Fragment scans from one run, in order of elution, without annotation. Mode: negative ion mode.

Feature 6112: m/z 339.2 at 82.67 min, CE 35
++++ (above 50% of base peak)	323.2
++ (4-15%)	295.3, 297.2, 325.3
+ (below 4%)	255.1, 270.2, 272.8, 279.2, 321.3

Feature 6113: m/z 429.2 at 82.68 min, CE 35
++++ (above 50% of base peak)	341.4, 411.4
+++ (15-50%)	199.1, 239.3, 255.0, 325.3, 339.5, 343.1, 349.1, 361.2, 373.5, 383.4, 385.1, 386.0, 387.1, 393.3, 394.4, 409.7, 412.1
++ (4-15%)	130.9, 177.1, 251.3, 263.2, 279.2, 297.3, 313.4, 323.3, 351.3, 353.4, 355.1, 359.4, 367.3, 371.1, 391.5, 397.2, 413.1

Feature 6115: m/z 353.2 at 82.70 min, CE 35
++++ (above 50% of base peak)	335.3
+++ (15-50%)	337.2
++ (4-15%)	241.1, 259.2, 309.3, 317.4
+ (below 4%)	184.1, 269.4, 281.0, 283.1, 285.4, 305.7, 307.2, 319.4, 325.3, 336.3

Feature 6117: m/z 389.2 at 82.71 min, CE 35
++++ (above 50% of base peak)	371.3
+++ (15-50%)	191.0, 372.3
++ (4-15%)	144.9, 159.1, 173.1, 177.1, 185.2, 199.2, 227.1, 257.1, 301.8, 331.6, 335.0, 343.1, 345.1, 351.2, 352.2, 353.2, 355.3, 373.4
+ (below 4%)	131.0, 134.9, 146.8, 163.1, 207.3, 261.1, 289.3, 299.3, 328.3, 330.7, 333.3, 337.1, 339.4, 344.2, 357.4

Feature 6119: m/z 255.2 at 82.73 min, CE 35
++++ (above 50% of base peak)	211.2, 237.1
++ (4-15%)	111.2, 139.0, 183.3, 193.1, 195.1, 213.4, 227.1, 237.9, 239.2
+ (below 4%)	89.1, 96.9, 107.9, 127.0, 128.9, 153.0, 157.0, 169.1, 170.8, 181.3, 197.4, 209.2, 212.2, 217.0, 219.2, 220.0, 225.4, 226.1

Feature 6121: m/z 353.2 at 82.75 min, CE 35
++++ (above 50% of base peak)	335.3
+++ (15-50%)	259.3, 337.2
++ (4-15%)	309.2, 317.2
+ (below 4%)	185.2, 199.1, 239.1, 283.3, 285.4, 325.3

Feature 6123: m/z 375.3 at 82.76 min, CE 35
++++ (above 50% of base peak)	357.3
+++ (15-50%)	343.3, 355.2
++ (4-15%)	129.0, 151.0, 263.2, 269.5, 272.1, 283.1, 285.3, 289.5, 307.2, 325.1, 329.2, 341.4, 348.4, 358.1, 359.2
+ (below 4%)	141.4, 149.2, 199.2, 226.9, 249.1, 253.4, 319.5, 332.8, 339.1

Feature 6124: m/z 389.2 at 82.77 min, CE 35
++++ (above 50% of base peak)	371.1
+++ (15-50%)	191.0, 372.0
++ (4-15%)	145.0, 158.9, 173.0, 185.2, 199.2, 213.2, 293.2, 343.3, 344.7, 345.4, 353.4, 357.5, 373.5
+ (below 4%)	157.1, 176.9, 215.1, 219.3, 243.7, 247.0, 275.5, 317.3, 327.9, 372.7, 374.4

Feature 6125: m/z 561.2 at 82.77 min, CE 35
++++ (above 50% of base peak)	499.4, 515.3, 543.2
+++ (15-50%)	215.0, 428.9, 447.4, 473.3, 475.2, 476.5, 507.1, 514.3, 517.0
++ (4-15%)	242.9, 248.0, 261.0, 320.6, 377.0, 391.4, 415.4, 446.3, 458.4, 462.0, 470.0, 493.1, 501.4, 502.7, 503.5, 525.5, 528.5, 539.1, 540.2, 544.4, 547.2
+ (below 4%)	500.8

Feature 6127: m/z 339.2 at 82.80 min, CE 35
++++ (above 50% of base peak)	321.2
+++ (15-50%)	323.3
++ (4-15%)	183.0
+ (below 4%)	245.3, 295.3

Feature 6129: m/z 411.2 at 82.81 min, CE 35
++++ (above 50% of base peak)	339.4, 357.3, 367.1, 375.1, 391.3, 392.9, 394.1, 394.9
+++ (15-50%)	241.1, 281.2, 298.2, 303.3, 309.5, 325.4, 349.3, 353.5, 365.6, 369.1, 376.4, 383.2
++ (4-15%)	169.1, 183.0, 219.4, 225.2, 229.0, 251.4, 255.4, 264.8, 269.0, 297.1, 326.9, 341.3, 352.8, 368.2, 396.2, 411.5

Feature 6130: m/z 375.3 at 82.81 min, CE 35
++++ (above 50% of base peak)	357.3
+++ (15-50%)	331.3, 343.2, 354.9
++ (4-15%)	277.0, 290.9, 329.3, 339.4
+ (below 4%)	207.2, 218.9, 229.5, 285.1, 287.8, 296.7, 317.1, 319.3, 358.4, 359.4

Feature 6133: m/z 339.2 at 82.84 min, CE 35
++++ (above 50% of base peak)	321.3
+++ (15-50%)	323.3
++ (4-15%)	183.1
+ (below 4%)	295.6, 303.2

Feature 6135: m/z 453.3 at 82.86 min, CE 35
++++ (above 50% of base peak)	407.5
+++ (15-50%)	435.1
+ (below 4%)	200.8, 295.3, 393.4, 408.9, 409.7, 436.0

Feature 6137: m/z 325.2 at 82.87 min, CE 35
++++ (above 50% of base peak)	307.4
+++ (15-50%)	253.1, 261.3
++ (4-15%)	289.7

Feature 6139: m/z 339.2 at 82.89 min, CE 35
++++ (above 50% of base peak)	321.3
++ (4-15%)	183.1, 295.1, 323.4
+ (below 4%)	322.1

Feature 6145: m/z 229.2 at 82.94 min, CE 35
++++ (above 50% of base peak)	211.2
+++ (15-50%)	183.1, 213.2
++ (4-15%)	84.9, 95.0, 134.9, 141.1, 185.1, 193.0, 201.1
+ (below 4%)	123.1, 167.2, 209.4, 212.1, 213.9

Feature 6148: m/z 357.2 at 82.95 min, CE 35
++++ (above 50% of base peak)	339.4, 340.3
+++ (15-50%)	324.3, 342.3
++ (4-15%)	243.2, 257.3, 258.2, 286.3, 298.6, 323.2, 341.2, 343.1
+ (below 4%)	213.2, 214.1, 215.6, 216.4, 227.1, 242.1, 262.1, 271.3, 272.3, 284.7, 285.4, 314.4, 322.3

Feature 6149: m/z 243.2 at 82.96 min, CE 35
++++ (above 50% of base peak)	225.1
+++ (15-50%)	197.3, 199.2, 226.1, 227.1
++ (4-15%)	144.9, 169.2, 181.2, 207.3, 223.2
+ (below 4%)	145.9, 195.0, 202.9, 209.3, 212.9, 215.2, 229.1

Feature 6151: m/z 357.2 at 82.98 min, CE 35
++++ (above 50% of base peak)	339.3
++ (4-15%)	323.4, 341.3
+ (below 4%)	199.1, 243.2, 285.3, 297.3, 311.3, 315.3

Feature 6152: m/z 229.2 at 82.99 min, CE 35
++++ (above 50% of base peak)	183.1, 211.1
+++ (15-50%)	169.2, 185.1
++ (4-15%)	124.7, 130.0, 174.9, 187.1, 209.3, 213.1, 229.4
+ (below 4%)	72.8, 87.1, 149.1, 167.1

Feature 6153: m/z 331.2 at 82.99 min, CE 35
++++ (above 50% of base peak)	313.3
+ (below 4%)	295.3, 315.3

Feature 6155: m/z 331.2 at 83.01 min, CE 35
++++ (above 50% of base peak)	313.2
+ (below 4%)	295.4

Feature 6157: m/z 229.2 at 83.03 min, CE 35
++++ (above 50% of base peak)	183.2, 211.1
+++ (15-50%)	185.1
++ (4-15%)	169.0, 186.0, 201.0, 209.1, 213.2
+ (below 4%)	92.9, 115.0, 130.1, 141.7, 173.4, 190.9, 198.9, 202.9

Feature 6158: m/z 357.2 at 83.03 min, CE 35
++++ (above 50% of base peak)	339.3
++ (4-15%)	323.3, 341.3
+ (below 4%)	243.1, 255.3, 271.4, 285.2, 299.3, 311.4, 313.4, 315.3

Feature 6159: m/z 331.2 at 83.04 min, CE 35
++++ (above 50% of base peak)	313.4
+ (below 4%)	315.1

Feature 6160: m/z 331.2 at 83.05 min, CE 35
++++ (above 50% of base peak)	313.3

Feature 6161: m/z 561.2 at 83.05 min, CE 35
++++ (above 50% of base peak)	300.8, 331.3, 358.5, 447.3, 489.4, 515.2, 523.0, 543.4
+++ (15-50%)	239.1, 256.8, 333.3, 334.0, 335.1, 427.1, 446.3, 463.2, 503.3, 507.2, 510.7, 519.4, 525.2, 533.4, 546.0, 560.9
++ (4-15%)	245.4, 261.1, 309.1, 311.3, 407.6, 425.1, 488.0, 498.3, 516.2, 517.3, 521.2

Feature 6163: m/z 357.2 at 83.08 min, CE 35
++++ (above 50% of base peak)	339.2
++ (4-15%)	285.2, 323.3, 341.4
+ (below 4%)	229.3, 243.3, 257.2, 271.3, 297.4, 299.3, 311.1, 313.3

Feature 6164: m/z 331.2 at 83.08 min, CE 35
++++ (above 50% of base peak)	313.3
+ (below 4%)	315.3

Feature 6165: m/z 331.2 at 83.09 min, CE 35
++++ (above 50% of base peak)	313.3

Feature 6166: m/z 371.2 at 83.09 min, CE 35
++++ (above 50% of base peak)	353.4
++ (4-15%)	277.1, 325.4, 327.1, 335.4, 352.8, 355.1
+ (below 4%)	170.9, 229.1, 337.5, 339.4, 361.5

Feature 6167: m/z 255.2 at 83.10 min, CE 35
++++ (above 50% of base peak)	211.2, 237.2
++ (4-15%)	154.8, 183.1, 193.2
+ (below 4%)	75.1, 112.9, 139.0, 167.4, 180.9, 187.4, 209.4, 216.9, 219.1, 238.3

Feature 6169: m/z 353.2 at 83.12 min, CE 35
++++ (above 50% of base peak)	335.3
+++ (15-50%)	259.3, 337.3
++ (4-15%)	309.4
+ (below 4%)	283.4, 307.2

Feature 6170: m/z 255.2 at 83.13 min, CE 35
++++ (above 50% of base peak)	211.2, 237.2
++ (4-15%)	96.9, 153.2, 167.1, 171.0, 181.2, 183.1, 195.3, 219.1, 227.2, 238.3
+ (below 4%)	125.1, 139.2, 155.0, 157.1, 185.1, 209.2

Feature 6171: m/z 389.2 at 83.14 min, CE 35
++++ (above 50% of base peak)	371.3
+++ (15-50%)	173.1, 190.9, 353.3
++ (4-15%)	135.0, 145.0, 159.2, 177.2, 199.1, 219.1, 247.4, 293.1, 297.3, 301.1, 339.5, 343.0, 346.0, 372.4, 373.2, 380.2
+ (below 4%)	151.3, 155.1, 171.0, 189.1, 203.0, 229.4, 231.0, 237.3, 243.4, 259.3, 275.2, 285.2, 287.6, 335.4, 344.9, 355.2

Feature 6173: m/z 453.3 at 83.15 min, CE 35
++++ (above 50% of base peak)	407.4
+++ (15-50%)	435.1
+ (below 4%)	385.0, 409.3, 436.1

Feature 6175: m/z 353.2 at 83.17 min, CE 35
++++ (above 50% of base peak)	335.4
+++ (15-50%)	259.3, 337.4
++ (4-15%)	306.8, 336.8
+ (below 4%)	156.8, 241.2, 309.2, 311.2, 317.2

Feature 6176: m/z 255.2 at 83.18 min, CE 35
++++ (above 50% of base peak)	211.2, 237.1
++ (4-15%)	138.8, 171.1, 181.2, 183.2, 193.6, 197.1, 225.2, 237.9, 238.9
+ (below 4%)	153.1, 155.0, 161.2, 194.9, 199.3, 209.2, 213.2

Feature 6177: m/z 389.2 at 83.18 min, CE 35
++++ (above 50% of base peak)	371.3
+++ (15-50%)	191.1
++ (4-15%)	130.8, 156.9, 172.8, 185.1, 213.4, 257.1, 327.2, 335.4, 339.4, 343.1, 353.3, 372.3, 373.5, 386.9
+ (below 4%)	177.1, 216.0, 233.2, 236.9, 289.3, 299.3, 329.4, 344.9, 352.5, 354.1, 357.2

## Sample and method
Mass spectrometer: LTQ-FT (Thermo Fisher Scientific)
This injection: blank or medium control
Data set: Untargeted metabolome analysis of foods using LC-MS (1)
